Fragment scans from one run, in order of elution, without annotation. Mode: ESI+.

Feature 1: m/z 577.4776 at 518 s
(109.103, 85), (115.111, 236), (117.091, 144), (173.082, 88), (173.153, 334), (231.196, 271), (245.028, 92), (269.716, 158), (298.748, 155), (301.742, 95), (330.747, 92), (365.137, 155), (385.803, 85), (398.981, 106), (411.356, 123), (558.409, 99), (568.936, 1000), (569.437, 782), (569.938, 352), (571.412, 176), (571.913, 250), (575.380, 99)

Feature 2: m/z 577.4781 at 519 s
(115.111, 285), (117.091, 184), (173.154, 585), (174.159, 80), (175.133, 119), (214.154, 101), (231.195, 155), (233.174, 153), (269.719, 176), (270.220, 81), (272.196, 170), (298.739, 119), (299.243, 93), (327.756, 89), (330.239, 102), (356.785, 82), (568.935, 1000), (569.436, 898), (569.938, 255), (570.438, 151), (571.410, 174), (571.914, 332)

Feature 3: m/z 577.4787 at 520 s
(115.111, 172), (117.091, 159), (173.154, 479), (231.196, 141), (232.200, 56), (233.175, 59), (241.199, 117), (243.176, 98), (269.719, 195), (272.199, 66), (289.237, 67), (298.740, 105), (299.241, 72), (327.760, 123), (356.790, 84), (568.934, 1000), (569.437, 581), (569.936, 239), (570.440, 74), (571.414, 309), (571.912, 128), (572.417, 97)

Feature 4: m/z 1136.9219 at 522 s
(117.094, 514), (174.159, 1000), (215.105, 514), (217.086, 514), (231.198, 486), (269.138, 541), (285.248, 541), (289.240, 378), (335.224, 541), (341.121, 514), (365.146, 514), (393.275, 567), (424.084, 594), (425.301, 649), (685.891, 567), (701.706, 594), (874.051, 541), (1118.638, 541), (1119.830, 405)

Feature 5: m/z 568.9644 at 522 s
(115.112, 254), (117.090, 395), (159.137, 126), (173.153, 1000), (174.154, 242), (175.133, 254), (212.179, 137), (214.155, 191), (231.195, 384), (233.176, 208), (241.201, 134), (243.177, 185), (269.719, 529), (270.219, 229), (272.195, 183), (289.235, 254), (298.741, 487), (299.244, 132), (301.222, 164), (327.760, 210), (347.280, 141), (552.503, 250)

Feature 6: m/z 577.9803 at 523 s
(115.111, 171), (117.092, 132), (173.154, 418), (174.157, 59), (175.134, 67), (231.196, 206), (233.174, 118), (241.199, 56), (269.719, 179), (270.218, 78), (272.195, 63), (298.740, 137), (301.217, 74), (327.761, 66), (357.284, 57), (568.934, 1000), (569.436, 629), (569.938, 285), (570.438, 76), (571.410, 235), (571.913, 112), (572.412, 89)

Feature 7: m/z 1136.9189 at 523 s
(117.091, 594), (171.136, 625), (173.152, 1000), (348.204, 656), (487.721, 594), (508.872, 625), (613.445, 469), (678.440, 656), (683.904, 594), (790.942, 656), (1120.871, 688)

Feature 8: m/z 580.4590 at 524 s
(115.111, 187), (117.090, 87), (173.154, 377), (214.154, 109), (231.197, 165), (233.173, 86), (269.719, 150), (272.197, 108), (298.740, 146), (347.279, 84), (359.259, 87), (405.321, 81), (568.933, 506), (569.435, 451), (569.937, 247), (571.412, 278), (571.917, 156), (572.417, 102), (577.448, 852), (577.949, 1000), (578.451, 616), (578.947, 146)

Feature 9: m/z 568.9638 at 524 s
(115.074, 292), (115.112, 631), (117.090, 429), (173.153, 1000), (174.159, 191), (175.134, 244), (214.157, 250), (231.195, 822), (233.174, 536), (234.173, 232), (243.173, 476), (264.270, 357), (269.720, 738), (270.219, 393), (272.193, 310), (298.742, 500), (299.741, 244), (309.219, 214), (327.763, 375), (330.240, 262), (405.321, 232), (552.498, 524)

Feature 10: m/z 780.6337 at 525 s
(115.115, 175), (117.092, 146), (133.083, 229), (173.152, 479), (227.201, 517), (255.231, 917), (256.235, 146), (283.176, 129), (283.264, 192), (287.151, 142), (299.230, 129), (347.279, 129), (365.136, 1000), (365.299, 125), (366.138, 213), (415.323, 158), (441.298, 229), (777.492, 142), (777.607, 133), (778.512, 125), (778.560, 175), (779.029, 138)

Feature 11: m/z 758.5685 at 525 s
(115.074, 95), (151.096, 87), (183.172, 91), (199.182, 102), (227.203, 352), (231.195, 91), (255.232, 375), (272.159, 91), (278.028, 91), (283.174, 117), (287.151, 136), (337.104, 1000), (338.111, 144), (339.113, 91), (349.270, 87), (365.141, 125), (443.311, 87), (575.379, 95), (750.001, 121), (751.038, 87), (754.527, 91), (756.616, 231)

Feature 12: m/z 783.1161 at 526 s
(115.113, 115), (117.094, 54), (157.128, 52), (173.153, 128), (227.199, 145), (231.195, 75), (233.177, 50), (255.232, 102), (256.241, 57), (291.216, 60), (365.136, 661), (366.137, 179), (367.144, 55), (389.248, 57), (445.303, 54), (600.499, 49), (772.084, 49), (779.564, 55), (780.593, 1000), (781.096, 927), (781.196, 72), (781.594, 395)

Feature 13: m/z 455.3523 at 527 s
(107.966, 51), (125.060, 61), (139.110, 49), (171.014, 46), (173.033, 51), (173.119, 53), (175.016, 1000), (177.022, 56), (193.026, 143), (219.221, 49), (239.181, 61), (243.940, 46), (253.047, 56), (257.941, 49), (258.241, 49), (266.190, 49), (304.949, 51), (315.171, 209), (377.337, 49), (402.156, 51), (437.391, 53), (452.522, 61)

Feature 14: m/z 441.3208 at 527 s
(96.090, 364), (147.115, 333), (175.013, 1000), (230.218, 303), (263.233, 470), (269.081, 303), (269.133, 318), (307.268, 242), (315.155, 212), (355.038, 318), (395.272, 333), (395.319, 333), (399.338, 303), (406.421, 318), (407.356, 364), (439.357, 561)

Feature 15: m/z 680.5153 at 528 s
(147.122, 82), (174.156, 69), (199.145, 72), (246.165, 72), (255.236, 76), (309.280, 113), (327.080, 327), (337.105, 208), (365.135, 352), (366.129, 104), (383.144, 673), (384.141, 101), (439.197, 431), (495.266, 327), (543.287, 91), (602.356, 76), (607.387, 138), (615.406, 72), (617.350, 72), (663.453, 1000), (664.451, 274), (665.461, 173)

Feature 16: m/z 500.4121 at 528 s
(115.076, 31), (139.077, 29), (141.160, 29), (146.070, 29), (155.183, 29), (157.003, 34), (173.032, 40), (175.016, 1000), (178.991, 39), (193.025, 47), (270.868, 29), (271.264, 33), (285.282, 31), (315.168, 184), (316.177, 109), (333.193, 31), (339.116, 31), (416.296, 33), (455.326, 243), (456.333, 87), (457.325, 53), (461.346, 42)

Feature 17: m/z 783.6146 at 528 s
(115.112, 60), (117.091, 203), (173.154, 105), (233.171, 96), (255.232, 60), (269.717, 90), (365.135, 1000), (366.139, 190), (367.144, 92), (427.304, 60), (441.296, 58), (453.359, 55), (601.435, 56), (772.069, 60), (772.575, 92), (780.508, 81), (780.595, 964), (781.093, 941), (781.598, 582), (781.684, 77), (781.850, 64), (782.100, 264)

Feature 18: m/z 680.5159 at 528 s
(160.087, 89), (195.156, 89), (255.233, 92), (261.107, 174), (307.110, 120), (327.076, 471), (328.084, 95), (337.103, 136), (365.136, 459), (367.141, 92), (383.140, 759), (383.249, 92), (384.137, 120), (439.207, 386), (440.204, 218), (495.264, 228), (496.272, 108), (607.382, 161), (663.454, 1000), (664.459, 380), (665.450, 161), (680.514, 92)

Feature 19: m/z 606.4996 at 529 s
(121.101, 253), (173.155, 600), (175.131, 421), (177.086, 232), (227.207, 421), (244.167, 263), (250.250, 221), (257.249, 232), (270.228, 295), (282.281, 274), (313.271, 253), (337.102, 400), (501.886, 232), (518.488, 263), (537.417, 242), (597.948, 1000), (598.464, 968), (598.948, 632), (599.953, 232), (603.929, 242), (604.398, 305), (604.434, 411)

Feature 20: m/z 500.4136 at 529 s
(95.052, 26), (136.106, 30), (137.131, 27), (141.166, 25), (142.163, 25), (155.101, 26), (157.013, 32), (175.015, 1000), (176.016, 89), (177.091, 41), (182.079, 27), (193.025, 27), (211.210, 30), (229.224, 30), (237.104, 25), (315.174, 377), (316.173, 69), (363.301, 28), (384.243, 31), (455.326, 108), (456.326, 38), (461.353, 26)

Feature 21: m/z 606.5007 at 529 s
(115.113, 240), (117.094, 216), (171.136, 263), (173.157, 287), (175.131, 140), (232.198, 140), (244.176, 140), (298.742, 140), (324.995, 140), (405.324, 164), (427.296, 228), (439.877, 140), (482.362, 164), (503.357, 199), (551.399, 146), (596.962, 158), (597.952, 1000), (598.453, 544), (600.427, 257), (600.913, 257), (601.446, 164), (604.432, 181)

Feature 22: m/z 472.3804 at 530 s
(141.162, 45), (142.163, 37), (144.071, 49), (147.023, 39), (175.015, 1000), (176.020, 99), (177.091, 37), (178.993, 39), (189.099, 78), (193.025, 64), (194.028, 41), (195.036, 37), (216.925, 37), (240.099, 41), (277.147, 43), (315.174, 222), (316.169, 90), (317.930, 39), (329.187, 39), (396.241, 41), (455.330, 57), (456.330, 47)

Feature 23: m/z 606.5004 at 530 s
(99.081, 85), (115.111, 226), (117.091, 193), (173.154, 519), (214.158, 102), (231.196, 141), (233.174, 112), (272.198, 85), (289.236, 85), (298.740, 187), (301.217, 73), (301.721, 98), (327.763, 83), (356.786, 75), (597.954, 1000), (598.458, 540), (598.960, 249), (599.965, 79), (600.431, 156), (600.928, 126), (601.437, 91), (603.420, 91)

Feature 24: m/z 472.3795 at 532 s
(109.099, 33), (120.080, 34), (141.164, 39), (149.024, 34), (166.089, 27), (175.015, 1000), (176.019, 78), (189.088, 30), (193.025, 66), (195.128, 47), (212.060, 41), (277.150, 53), (278.144, 31), (315.173, 194), (316.173, 59), (317.185, 22), (318.905, 33), (334.188, 33), (424.326, 33), (427.366, 30), (455.323, 83)

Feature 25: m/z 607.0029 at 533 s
(115.112, 422), (117.091, 218), (173.154, 408), (174.158, 61), (175.135, 108), (214.155, 67), (231.196, 195), (233.175, 113), (269.719, 148), (298.739, 152), (301.215, 91), (327.764, 73), (330.236, 68), (356.784, 65), (597.956, 1000), (598.456, 924), (598.959, 232), (599.461, 76), (600.432, 270), (600.933, 180), (601.435, 66), (605.462, 84)

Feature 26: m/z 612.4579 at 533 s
(115.111, 42), (173.154, 67), (185.136, 25), (214.156, 48), (243.176, 58), (272.195, 48), (289.241, 28), (295.225, 41), (301.219, 38), (313.198, 20), (330.738, 26), (371.240, 41), (423.362, 28), (600.431, 55), (600.936, 101), (601.434, 65), (601.939, 31), (608.948, 628), (609.448, 1000), (609.949, 535), (610.452, 194), (610.951, 70)

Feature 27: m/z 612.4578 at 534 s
(115.113, 48), (117.091, 34), (173.152, 91), (185.132, 32), (214.155, 62), (231.197, 57), (243.174, 61), (255.153, 30), (272.200, 36), (311.223, 41), (330.239, 29), (370.268, 34), (429.281, 32), (600.430, 45), (600.936, 115), (601.432, 68), (602.437, 29), (608.945, 708), (609.448, 1000), (609.949, 656), (610.447, 208), (610.950, 91)

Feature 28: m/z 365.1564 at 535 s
(95.050, 605), (95.083, 442), (149.021, 512), (195.928, 465), (243.093, 1000)

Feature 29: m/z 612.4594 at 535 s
(115.112, 60), (173.152, 49), (174.156, 30), (214.156, 59), (231.196, 51), (243.176, 32), (272.195, 53), (311.222, 40), (330.238, 38), (371.238, 31), (429.287, 36), (563.382, 29), (600.433, 96), (600.935, 128), (601.438, 109), (601.937, 42), (608.415, 30), (608.945, 764), (609.447, 1000), (609.949, 671), (610.450, 149), (610.950, 126)

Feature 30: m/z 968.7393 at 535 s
(119.088, 70), (149.096, 67), (199.170, 80), (227.201, 1000), (228.206, 147), (229.208, 64), (250.974, 61), (255.231, 201), (269.208, 77), (277.127, 70), (306.057, 73), (309.278, 64), (365.135, 57), (404.812, 67), (415.331, 61), (523.129, 77), (858.943, 80), (922.002, 61), (931.665, 67), (949.187, 70), (966.378, 86), (966.770, 73)

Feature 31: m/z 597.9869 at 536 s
(115.112, 349), (117.090, 158), (141.114, 259), (173.154, 1000), (174.156, 156), (175.131, 120), (214.154, 394), (231.195, 362), (233.172, 219), (241.199, 113), (243.175, 181), (269.719, 367), (270.220, 153), (272.198, 136), (289.239, 204), (291.217, 106), (298.739, 286), (299.241, 115), (301.218, 105), (327.761, 218), (330.240, 121), (347.282, 96)

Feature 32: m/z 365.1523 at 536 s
(178.093, 905), (220.944, 952), (243.095, 857), (285.282, 1000), (325.181, 952)

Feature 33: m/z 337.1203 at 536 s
(116.119, 1000), (222.904, 704), (248.178, 704), (294.902, 778), (298.350, 704), (301.217, 704), (335.118, 926)

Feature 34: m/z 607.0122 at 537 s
(115.111, 287), (117.092, 140), (173.154, 1000), (174.154, 63), (175.133, 132), (185.134, 166), (214.155, 349), (231.196, 287), (233.174, 221), (241.201, 86), (243.175, 177), (269.719, 159), (272.197, 139), (289.238, 165), (291.219, 51), (298.741, 97), (301.217, 82), (347.282, 121), (405.319, 52), (482.373, 53), (597.957, 95), (598.459, 49)

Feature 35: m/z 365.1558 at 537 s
(105.036, 808), (106.039, 846), (107.968, 654), (151.111, 923), (160.926, 731), (161.075, 769), (163.072, 731), (192.941, 731), (243.093, 500), (259.258, 769), (345.257, 1000), (363.251, 808)

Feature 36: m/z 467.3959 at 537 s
(109.099, 477), (171.017, 455), (172.145, 614), (173.037, 432), (175.018, 455), (254.802, 523), (266.151, 432), (281.073, 432), (297.166, 545), (330.332, 455), (421.361, 523), (423.372, 1000), (429.355, 295), (464.449, 432), (465.161, 455), (465.373, 682)

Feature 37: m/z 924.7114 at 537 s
(227.199, 93), (229.923, 37), (245.941, 26), (247.932, 46), (248.916, 26), (319.934, 51), (321.929, 59), (411.941, 27), (431.943, 26), (433.946, 34), (453.951, 41), (543.960, 31), (563.966, 24), (565.959, 68), (566.956, 26), (675.964, 26), (677.974, 107), (678.971, 44), (789.992, 75), (791.005, 36), (922.012, 1000), (923.015, 329)

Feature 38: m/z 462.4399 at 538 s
(107.046, 85), (107.081, 81), (123.940, 77), (127.110, 94), (128.152, 81), (170.206, 122), (171.137, 1000), (172.142, 199), (173.140, 81), (178.090, 94), (185.151, 85), (205.194, 89), (217.192, 77), (227.196, 272), (228.201, 114), (269.858, 81), (277.205, 102), (315.171, 89), (319.284, 134), (319.346, 81), (445.395, 171), (446.393, 122)

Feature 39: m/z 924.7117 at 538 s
(227.201, 41), (247.934, 29), (250.912, 64), (256.967, 26), (298.741, 26), (319.933, 36), (321.930, 96), (341.938, 41), (342.915, 27), (433.945, 48), (453.947, 39), (454.940, 25), (543.967, 35), (545.958, 44), (565.962, 52), (657.980, 34), (677.976, 109), (678.977, 40), (789.991, 152), (790.990, 63), (922.010, 1000), (923.016, 259)

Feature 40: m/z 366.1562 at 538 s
(119.086, 528), (151.094, 556), (176.962, 611), (193.120, 556), (195.117, 528), (231.212, 528), (243.100, 1000), (318.884, 611)

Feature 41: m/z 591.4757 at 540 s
(91.058, 445), (93.070, 408), (115.113, 518), (117.092, 1000), (171.063, 389), (173.154, 389), (185.123, 408), (214.152, 408), (295.185, 408), (298.733, 408), (319.225, 500), (327.757, 445), (337.099, 833), (349.259, 463), (357.285, 445), (365.138, 408), (415.321, 408), (455.313, 408), (457.307, 463), (574.526, 445), (588.101, 500), (589.378, 556)

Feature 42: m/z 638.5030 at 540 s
(111.116, 88), (115.108, 221), (117.090, 100), (173.153, 265), (174.153, 88), (211.094, 169), (213.751, 108), (214.161, 100), (227.196, 92), (233.174, 104), (571.100, 116), (598.459, 92), (618.516, 100), (626.973, 225), (627.478, 285), (627.974, 92), (629.448, 169), (629.948, 181), (635.490, 799), (635.999, 1000), (636.494, 426), (636.992, 209)

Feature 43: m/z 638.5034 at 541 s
(115.111, 82), (173.154, 215), (175.133, 74), (231.191, 63), (268.851, 55), (269.726, 53), (270.224, 53), (270.721, 59), (283.263, 122), (309.325, 84), (372.008, 55), (395.367, 76), (429.281, 65), (626.973, 204), (627.478, 105), (627.977, 109), (629.950, 80), (630.451, 65), (635.487, 1000), (635.993, 606), (636.492, 566), (636.991, 173)

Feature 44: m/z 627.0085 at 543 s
(173.153, 1000), (174.156, 429), (175.130, 429), (261.208, 325), (269.723, 468), (272.199, 338), (289.235, 325), (298.736, 571), (301.217, 429), (327.757, 520), (328.268, 325), (328.749, 325), (330.242, 338), (359.254, 468), (423.841, 390), (444.337, 351), (485.342, 351), (607.501, 364), (624.442, 481), (624.548, 597), (625.150, 714), (625.469, 740)

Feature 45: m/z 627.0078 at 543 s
(115.112, 322), (117.091, 257), (173.153, 1000), (174.156, 133), (175.134, 130), (231.194, 285), (233.177, 313), (269.720, 415), (289.239, 189), (298.741, 347), (299.239, 223), (328.263, 285), (328.763, 195), (347.283, 161), (385.800, 124), (423.350, 130), (427.307, 158), (463.360, 158), (619.453, 195), (624.807, 214), (625.137, 387), (625.460, 229)

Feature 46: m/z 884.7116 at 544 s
(96.088, 48), (117.096, 45), (121.092, 45), (123.942, 43), (133.084, 43), (175.157, 50), (192.104, 45), (227.200, 1000), (228.202, 197), (243.071, 50), (255.231, 164), (256.237, 60), (269.179, 45), (278.695, 45), (284.264, 84), (291.216, 45), (575.365, 45), (862.075, 50), (881.686, 50), (882.606, 123), (882.702, 48), (883.103, 147)

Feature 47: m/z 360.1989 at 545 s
(105.033, 319), (106.033, 100), (107.964, 47), (162.955, 52), (163.076, 1000), (164.079, 155), (165.084, 50), (165.933, 47), (211.140, 70), (251.030, 57), (357.301, 62)

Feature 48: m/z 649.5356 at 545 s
(95.047, 198), (117.095, 243), (259.973, 225), (337.105, 1000), (338.105, 432), (372.376, 207), (395.380, 243), (403.341, 225), (416.297, 234), (452.835, 225), (626.988, 297), (637.963, 225), (640.122, 252), (640.985, 216), (641.043, 225), (643.426, 279), (645.954, 333), (646.450, 982), (646.961, 459), (647.478, 622), (647.558, 333), (647.954, 216)

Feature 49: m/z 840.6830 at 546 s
(112.049, 40), (126.063, 42), (157.135, 42), (225.186, 49), (227.124, 39), (227.201, 1000), (228.204, 118), (233.175, 57), (242.854, 42), (244.182, 40), (255.233, 55), (271.230, 37), (283.262, 44), (350.229, 39), (409.256, 47), (438.810, 37), (613.908, 40), (640.429, 40), (803.598, 40), (830.068, 40), (831.057, 52), (838.586, 62)

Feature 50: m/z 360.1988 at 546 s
(105.032, 282), (106.038, 62), (107.965, 39), (163.075, 1000), (164.077, 282), (229.097, 56), (274.002, 68), (358.316, 62)

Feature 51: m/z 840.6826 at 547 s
(109.100, 55), (131.915, 42), (133.090, 46), (175.133, 50), (176.140, 50), (227.201, 1000), (228.206, 120), (229.224, 46), (233.176, 61), (255.235, 55), (275.181, 44), (283.264, 61), (289.238, 48), (340.226, 50), (532.846, 44), (571.371, 44), (608.437, 44), (621.428, 46), (822.068, 53), (830.087, 103), (830.590, 66), (839.072, 55)

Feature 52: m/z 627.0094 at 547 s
(115.076, 205), (115.112, 885), (116.114, 173), (117.090, 554), (173.153, 1000), (174.156, 288), (175.135, 245), (214.156, 392), (231.195, 539), (233.172, 216), (241.202, 191), (269.717, 863), (272.198, 216), (289.234, 410), (298.739, 511), (328.262, 216), (330.239, 169), (331.241, 173), (347.280, 219), (349.255, 169), (369.262, 191), (405.319, 306)

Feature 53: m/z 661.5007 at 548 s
(115.114, 507), (123.118, 310), (157.120, 310), (173.155, 324), (175.135, 408), (227.201, 1000), (228.200, 437), (241.153, 324), (255.231, 944), (261.150, 352), (283.263, 338), (292.239, 310), (333.272, 338), (342.253, 338), (352.749, 310), (384.785, 338), (405.352, 408), (416.094, 352), (588.400, 324), (658.491, 577), (658.507, 366), (659.441, 507)

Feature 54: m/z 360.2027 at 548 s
(105.033, 438), (106.037, 46), (107.967, 107), (163.076, 1000), (164.079, 132), (253.218, 44), (343.174, 44)

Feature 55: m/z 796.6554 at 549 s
(117.092, 75), (139.077, 32), (141.111, 39), (171.139, 32), (227.201, 1000), (228.205, 140), (229.204, 41), (231.190, 43), (255.232, 76), (269.714, 53), (271.224, 49), (301.200, 33), (337.097, 33), (460.990, 33), (505.326, 33), (509.379, 36), (601.404, 41), (696.497, 41), (739.510, 36), (788.495, 39), (793.555, 41), (794.544, 47)

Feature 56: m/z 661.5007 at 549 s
(141.113, 270), (149.133, 311), (175.133, 297), (199.167, 297), (227.200, 1000), (227.239, 297), (228.201, 284), (233.182, 540), (244.160, 324), (255.233, 594), (257.255, 297), (279.246, 365), (283.259, 473), (309.275, 459), (327.077, 284), (361.235, 284), (398.822, 284), (459.271, 365), (535.327, 378), (599.544, 311), (658.533, 405), (659.454, 486)

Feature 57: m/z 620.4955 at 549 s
(159.136, 355), (173.153, 532), (175.134, 1000), (199.172, 839), (214.153, 435), (229.215, 339), (231.195, 371), (233.175, 613), (239.129, 371), (243.183, 355), (272.188, 371), (280.061, 419), (298.749, 387), (337.098, 355), (337.229, 435), (391.184, 452), (426.298, 355), (587.513, 403), (605.516, 403), (617.284, 468), (617.444, 403), (617.454, 581)

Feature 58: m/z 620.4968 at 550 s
(117.094, 800), (118.094, 500), (129.988, 440), (135.006, 520), (173.155, 480), (175.131, 940), (199.171, 620), (203.163, 540), (234.184, 500), (289.233, 700), (301.235, 500), (331.000, 460), (398.969, 460), (411.326, 500), (454.762, 500), (457.016, 640), (479.362, 740), (569.927, 480), (611.358, 500), (617.455, 1000), (618.138, 520), (618.445, 500)

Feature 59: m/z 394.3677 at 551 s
(98.982, 140), (106.064, 287), (107.970, 146), (134.095, 1000), (135.102, 159), (177.110, 140), (185.131, 159), (195.123, 140), (250.155, 267), (251.046, 204), (282.217, 127), (322.255, 134), (377.306, 121), (392.326, 89)

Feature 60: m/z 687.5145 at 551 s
(99.079, 742), (121.101, 709), (133.101, 903), (141.160, 774), (157.118, 742), (177.115, 742), (201.116, 645), (215.149, 677), (231.193, 742), (252.870, 742), (294.284, 645), (301.283, 774), (327.768, 871), (481.380, 774), (494.394, 1000), (519.434, 677), (667.403, 806), (678.533, 936), (683.462, 709), (684.480, 645), (684.520, 645), (685.969, 677)

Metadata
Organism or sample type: Homo sapiens
Acquired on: maXis
Material: skin swab
Project: Topobiographical molecular analysis of human skin
